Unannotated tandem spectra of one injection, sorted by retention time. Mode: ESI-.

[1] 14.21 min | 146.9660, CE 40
  peak_mz Abundance
===================
  51.4493         5
  55.2935         4
  61.9883       100
  65.3290         4
  96.4265         4
 105.9189         4
 123.2333         4
 126.5450         4
 132.4049         4

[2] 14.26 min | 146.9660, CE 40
  peak_mz Abundance
===================
  58.9330         4
  61.9883       100
  80.8015         4
 118.9662         5
 138.3855         4

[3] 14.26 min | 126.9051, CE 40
  peak_mz Abundance
===================
  52.9794         3
  58.0075         2
  62.9333         2
  83.1154         2
 126.9051       100

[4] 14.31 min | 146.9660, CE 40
  peak_mz Abundance
===================
  53.0721         4
  61.9882       100
  75.8849         4
 103.9279         4
 118.9665         5

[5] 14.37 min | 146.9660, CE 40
  peak_mz Abundance
===================
  57.9700         5
  61.9883       100
  63.0180         6
  90.1038         4
  96.0540         5

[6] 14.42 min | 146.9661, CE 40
  peak_mz Abundance
===================
  50.2598         4
  51.1140         4
  52.1280         4
  52.3419         4
  57.6620         4
  61.9883       100
  62.1821         4
  71.1823         4
  85.6860         4
  90.3942         4
  94.5358         4
 118.9662         6
 125.8350         4

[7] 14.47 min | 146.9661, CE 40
  peak_mz Abundance
===================
  51.6850         4
  53.7911         4
  61.9883       100
  95.6196         4
 101.6585         4
 109.1493         4
 127.0379         4
 139.6458         4

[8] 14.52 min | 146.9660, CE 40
  peak_mz Abundance
===================
  51.3037         4
  52.6029         4
  56.2375         4
  61.9883       100
  64.4795         4
 112.3373         4
 113.2108         4
 114.1964         4
 118.9662         5
 125.3533         4

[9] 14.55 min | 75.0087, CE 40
  peak_mz Abundance
===================
  72.9931         7
  75.0087       100

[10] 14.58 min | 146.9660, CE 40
  peak_mz Abundance
===================
  51.6167         4
  52.3471         4
  61.9883       100
  67.8022         4
  90.3598         4
 101.8390         5
 114.2888         4
 118.9664         5

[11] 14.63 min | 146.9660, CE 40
  peak_mz Abundance
===================
  53.0823         4
  60.9838         4
  61.9883       100
 112.0578         3
 118.9661         5

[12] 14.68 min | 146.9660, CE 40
  peak_mz Abundance
===================
  56.0744         4
  57.0648         4
  61.9883       100
 105.9937         5
 127.9158         4

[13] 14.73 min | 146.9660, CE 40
  peak_mz Abundance
===================
  55.2061         5
  58.7035         4
  61.9883       100
  72.6385         4
  92.6592         5
 132.8010         5

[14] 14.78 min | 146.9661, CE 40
  peak_mz Abundance
===================
  61.9883       100
  96.9140         5
 117.9935         4
 118.9660         5

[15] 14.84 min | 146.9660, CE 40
  peak_mz Abundance
===================
  50.0538         4
  50.8520         4
  55.5482         4
  61.9883       100
  71.7111         4
  74.2578         4
  90.2932         4
  99.5306         4
 118.9664         7

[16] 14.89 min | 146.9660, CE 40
  peak_mz Abundance
===================
  54.9437         4
  57.9352         4
  61.9883       100
  68.9654         4
  94.9079         4

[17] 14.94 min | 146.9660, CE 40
  peak_mz Abundance
===================
  55.4211         3
  61.9882       100
  62.4784         3
  68.7284         3
  73.8558         4
  75.6414         3
  76.7674         3
  88.4957         3
  98.9757         4
 113.0698         3

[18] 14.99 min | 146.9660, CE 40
  peak_mz Abundance
===================
  61.9883       100
  72.0143         4
  84.0533         3
  86.8795         3
  93.9673         3
  97.0843         4
 115.1359         4
 137.1454         4

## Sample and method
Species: Mus musculus
Acquired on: Thermo Q Exactive HF hybrid Orbitrap
This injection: material: brown adipose tissue; genotype: wild type; treatment: cold exposure 4 C; time: 2 days; method: negative mode, BEH C18
Title: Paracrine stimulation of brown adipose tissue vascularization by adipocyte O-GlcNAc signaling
